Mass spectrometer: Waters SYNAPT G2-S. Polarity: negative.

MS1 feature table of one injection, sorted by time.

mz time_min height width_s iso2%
208.073 12.89 6.5e2 5 -
919.705 12.89 6.3e2 14 -
321.207 12.89 5.7e2 9 -
166.063 12.89 5.6e2 8 -
137.024 12.89 5.6e2 13 -
275.168 12.89 4.9e2 16 -
426.369 12.89 4.5e2 7 -
909.672 12.89 4.1e2 8 102
181.003 12.89 4.0e2 10 -
431.192 12.89 2.9e2 9 -
987.785 12.89 2.5e2 24 -
137.892 12.89 2.4e2 20 -
238.010 12.89 2.2e2 18 -
300.811 12.89 2.2e2 15 -
208.013 12.89 2.0e2 14 -
338.207 12.89 1.9e2 19 -
323.219 12.89 1.8e2 13 -
239.056 12.89 1.7e2 14 -
410.858 12.89 1.7e2 6 -
148.051 12.89 1.7e2 22 -
183.006 12.89 1.6e2 10 -
390.999 12.89 1.6e2 10 -
191.918 12.89 1.5e2 6 -
83.931 12.89 1.3e2 9 -
228.903 12.89 1.1e2 8 -
134.866 12.91 5.1e2 19 -
342.872 12.91 4.0e2 15 -
102.932 12.91 2.4e2 26 -
201.038 12.91 2.1e2 13 -
422.233 12.91 1.8e2 17 -
265.875 12.91 1.7e2 11 -
805.614 12.91 1.5e2 10 -
210.082 12.91 1.3e2 8 -
197.903 12.91 1.3e2 9 -
216.886 12.91 1.2e2 11 -
138.020 12.93 4.5e2 17 -
154.948 12.93 3.6e2 26 -
277.067 12.93 2.1e2 30 -
383.316 12.94 5.6e2 5 -
264.856 12.94 3.4e2 14 -
